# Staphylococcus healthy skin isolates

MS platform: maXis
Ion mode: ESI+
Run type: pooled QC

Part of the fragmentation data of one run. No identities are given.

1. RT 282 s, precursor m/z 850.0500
mz, Abund
227.925, 8
228.915, 13
236.946, 9
245.938, 12
247.935, 10
254.963, 14
348.973, 9
431.942, 8
471.943, 18
525.031, 8
531.984, 8
563.958, 15
564.944, 8
675.983, 7
807.838, 9
807.992, 100
809.002, 33
810.002, 8

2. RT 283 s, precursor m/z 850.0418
mz, Abund
165.062, 7
236.959, 9
245.939, 7
319.937, 15
340.927, 10
418.947, 7
469.974, 7
471.948, 6
480.871, 7
563.960, 10
564.969, 6
655.923, 6
655.975, 8
675.979, 31
807.854, 8
808.003, 100
808.947, 8
809.027, 15

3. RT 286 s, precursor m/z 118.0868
mz, Abund
118.086, 100

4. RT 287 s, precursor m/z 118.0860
mz, Abund
117.071, 13
117.939, 15
118.060, 5
118.086, 100

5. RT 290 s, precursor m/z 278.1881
mz, Abund
187.141, 7
190.962, 8
191.078, 17
192.078, 5
203.127, 9
204.089, 5
205.100, 5
209.153, 7
217.100, 5
233.014, 4
233.132, 49
234.135, 10
260.142, 9
273.882, 4
278.184, 100

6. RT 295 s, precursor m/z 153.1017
mz, Abund
110.097, 20
136.093, 21
153.101, 100

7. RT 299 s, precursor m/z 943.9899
mz, Abund
202.126, 5
203.106, 6
213.149, 5
269.041, 7
314.143, 6
322.010, 6
336.119, 38
337.124, 15
338.115, 6
391.125, 5
419.224, 7
489.942, 7
525.115, 5
538.619, 6
675.056, 5
745.091, 5
846.581, 7
943.984, 100

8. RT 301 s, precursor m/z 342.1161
mz, Abund
154.062, 10
184.111, 5
196.117, 7
212.107, 15
246.021, 8
256.096, 11
260.027, 6
268.096, 100
269.068, 7
269.098, 32
270.085, 7
270.106, 12
280.053, 6
286.105, 15
298.071, 11
301.996, 5
316.877, 6
334.086, 11

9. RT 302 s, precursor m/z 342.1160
mz, Abund
184.104, 21
238.019, 14
240.077, 20
246.011, 18
268.095, 100
269.095, 16
270.105, 16
274.019, 15
280.064, 18
286.106, 21
287.113, 26
292.084, 15
298.059, 14
299.156, 17
301.035, 29
310.109, 13
312.198, 13
335.101, 14

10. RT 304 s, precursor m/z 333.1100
mz, Abund
113.100, 23
138.911, 51
212.121, 42
222.026, 46
233.076, 37
234.120, 54
250.009, 37
266.811, 21
268.091, 100
269.108, 58
269.836, 21
277.097, 47
280.085, 40
287.110, 23
309.071, 33
309.979, 28
328.086, 33
331.207, 19

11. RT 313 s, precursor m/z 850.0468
mz, Abund
237.966, 8
297.926, 8
299.928, 7
319.928, 6
348.970, 6
359.946, 6
388.989, 7
415.992, 6
452.931, 7
582.727, 7
630.266, 6
635.974, 7
693.952, 7
807.611, 7
807.932, 12
808.003, 100
809.034, 21
850.035, 40

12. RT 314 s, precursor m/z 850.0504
mz, Abund
107.971, 6
227.926, 7
236.963, 5
249.915, 9
256.936, 8
343.091, 6
359.945, 7
362.936, 6
411.918, 8
411.951, 6
655.973, 17
675.980, 11
807.700, 6
807.998, 100
808.893, 11
809.012, 23
809.990, 6
850.047, 25

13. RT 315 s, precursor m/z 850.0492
mz, Abund
219.116, 8
226.072, 9
245.937, 15
267.976, 11
274.014, 7
283.014, 7
388.928, 7
469.966, 10
543.969, 14
544.932, 8
655.958, 9
675.998, 14
807.894, 13
807.998, 100
808.941, 9
808.990, 12
810.040, 9
850.060, 56

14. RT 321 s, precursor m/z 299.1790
mz, Abund
151.118, 15
163.132, 8
253.077, 8
254.180, 11
257.248, 20
299.178, 100

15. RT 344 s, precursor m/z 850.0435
mz, Abund
173.994, 13
227.929, 14
245.928, 11
248.916, 22
258.956, 8
339.958, 9
348.037, 9
411.950, 11
431.954, 9
441.997, 14
452.941, 9
479.138, 11
586.167, 12
675.988, 13
807.987, 100
808.909, 12
808.989, 27
850.044, 69

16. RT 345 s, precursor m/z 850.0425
mz, Abund
164.930, 5
245.935, 5
257.943, 6
299.891, 6
368.968, 4
386.969, 4
457.016, 4
536.823, 4
546.820, 5
563.960, 5
635.949, 4
675.926, 8
675.985, 6
676.990, 5
808.000, 100
809.007, 23
809.965, 6
850.044, 22

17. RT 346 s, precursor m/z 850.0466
mz, Abund
167.940, 5
237.934, 6
247.916, 7
248.910, 5
274.840, 4
299.928, 12
340.912, 4
348.771, 4
348.935, 5
469.953, 7
505.775, 5
544.909, 5
675.964, 6
676.006, 12
693.988, 5
807.828, 6
808.003, 100
850.050, 41

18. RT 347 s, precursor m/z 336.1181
mz, Abund
138.911, 87
140.900, 100
308.887, 74
315.073, 54
331.111, 68
331.212, 96

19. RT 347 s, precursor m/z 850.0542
mz, Abund
175.998, 8
227.915, 12
297.935, 8
339.937, 18
426.017, 8
451.943, 12
460.012, 10
471.937, 8
563.957, 11
675.989, 35
676.996, 21
696.013, 12
807.887, 9
807.999, 100
808.989, 24
809.036, 10
843.623, 8
850.049, 34

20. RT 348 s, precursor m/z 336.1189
mz, Abund
84.962, 87
235.994, 79
271.072, 31
291.028, 100

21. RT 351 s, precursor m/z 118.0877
mz, Abund
76.930, 12
118.087, 100

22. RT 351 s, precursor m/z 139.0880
mz, Abund
109.074, 20
121.055, 6
121.074, 19
139.086, 100

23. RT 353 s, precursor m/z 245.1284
mz, Abund
120.074, 13
121.084, 21
153.071, 17
178.887, 18
203.045, 18
205.013, 24
222.899, 13
226.931, 21
230.084, 16
245.128, 100

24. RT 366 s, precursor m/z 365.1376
mz, Abund
125.029, 57
156.977, 54
213.005, 100
237.984, 90
269.170, 93
307.230, 87
323.195, 49
345.131, 48

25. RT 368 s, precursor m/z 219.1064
mz, Abund
175.109, 81
204.155, 67
212.999, 64
219.110, 100

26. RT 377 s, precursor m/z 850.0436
mz, Abund
227.941, 11
228.865, 11
237.946, 10
246.929, 36
284.971, 19
295.915, 12
301.110, 12
320.914, 12
413.927, 12
451.947, 14
471.004, 12
479.973, 14
675.974, 19
676.998, 12
695.979, 11
808.004, 100
809.004, 37
850.042, 78

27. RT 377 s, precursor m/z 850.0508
mz, Abund
188.005, 16
231.910, 17
245.937, 12
271.931, 13
299.936, 13
307.743, 11
319.940, 23
339.908, 12
369.941, 14
399.020, 11
533.166, 13
543.963, 13
563.966, 10
583.925, 11
607.638, 11
675.899, 11
675.979, 24
808.002, 100

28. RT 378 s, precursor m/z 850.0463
mz, Abund
236.951, 8
243.934, 8
251.090, 9
253.063, 6
320.927, 7
411.933, 10
431.938, 11
545.004, 7
584.954, 7
646.694, 6
653.970, 7
675.932, 9
675.976, 12
715.177, 6
807.872, 6
808.000, 100
809.004, 10
850.036, 16

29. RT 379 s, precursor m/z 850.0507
mz, Abund
161.029, 11
228.915, 9
245.942, 11
328.988, 9
369.963, 11
390.952, 10
451.937, 10
550.111, 13
563.949, 10
563.987, 12
655.990, 13
675.965, 19
807.877, 12
807.922, 16
807.991, 100
808.943, 20
808.981, 16
809.016, 17

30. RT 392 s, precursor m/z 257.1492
mz, Abund
116.001, 27
164.932, 11
197.132, 27
198.095, 23
235.025, 19
257.151, 100
